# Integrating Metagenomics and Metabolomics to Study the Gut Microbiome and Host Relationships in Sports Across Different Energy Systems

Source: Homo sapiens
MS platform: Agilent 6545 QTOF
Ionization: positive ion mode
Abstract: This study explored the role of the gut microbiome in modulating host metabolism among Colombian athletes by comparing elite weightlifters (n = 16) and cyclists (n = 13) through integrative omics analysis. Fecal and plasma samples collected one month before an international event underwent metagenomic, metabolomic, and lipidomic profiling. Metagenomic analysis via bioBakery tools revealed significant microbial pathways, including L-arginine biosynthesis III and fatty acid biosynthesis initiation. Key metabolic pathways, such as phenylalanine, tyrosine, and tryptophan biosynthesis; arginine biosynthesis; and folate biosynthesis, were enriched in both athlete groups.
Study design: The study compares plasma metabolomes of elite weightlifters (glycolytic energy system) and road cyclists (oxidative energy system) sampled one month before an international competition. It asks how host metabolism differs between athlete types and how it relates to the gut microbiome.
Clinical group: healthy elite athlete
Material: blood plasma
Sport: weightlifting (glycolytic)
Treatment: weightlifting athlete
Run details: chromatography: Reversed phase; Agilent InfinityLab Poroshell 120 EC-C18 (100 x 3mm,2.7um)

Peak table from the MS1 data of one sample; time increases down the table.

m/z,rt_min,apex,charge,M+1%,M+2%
781.497,15.58,1.4e3,-,-,-
223.064,15.60,8.4e3,-,-,-
826.486,15.60,6.2e3,-,-,-
405.374,15.60,4.6e3,-,-,-
185.078,15.60,4.3e3,-,-,-
707.588,15.60,3.1e3,-,-,-
836.668,15.60,2.6e3,-,-,-
357.068,15.60,2.1e3,-,-,-
886.513,15.60,2.1e3,-,-,-
771.521,15.60,2.0e3,-,-,-
541.387,15.60,1.7e3,-,-,-
410.349,15.60,1.6e3,-,-,-
858.494,15.60,1.3e3,-,-,-
822.597,15.61,3.0e3,-,-,-
825.527,15.61,2.6e3,-,-,-
283.264,15.61,1.8e3,-,-,-
634.480,15.61,1.6e3,-,-,-
823.514,15.63,4.3e3,-,-,-
223.170,15.63,2.6e3,-,-,-
184.111,15.63,2.4e3,-,-,-
736.574,15.63,1.8e3,-,-,-
129.019,15.63,1.5e3,-,-,-
177.112,15.65,2.1e3,-,-,-
888.523,15.65,1.9e3,1,77,-
517.390,15.65,1.7e3,-,-,-
816.699,15.65,1.6e3,-,-,-
680.484,15.65,1.5e3,-,-,-
122.054,15.65,1.5e3,-,-,-
861.502,15.68,2.0e3,-,-,-
526.485,15.68,2.0e3,-,-,-
793.547,15.68,1.8e3,-,-,-
896.453,15.68,1.3e3,-,-,-
543.401,15.68,1.3e3,-,-,-
717.591,15.70,6.1e3,-,-,-
766.534,15.70,5.4e3,-,-,-
778.585,15.70,1.9e3,-,-,-
535.473,15.70,1.2e3,-,-,-
430.384,15.71,7.8e3,-,-,-
930.491,15.71,3.1e3,-,-,-
730.590,15.71,2.5e3,-,-,-
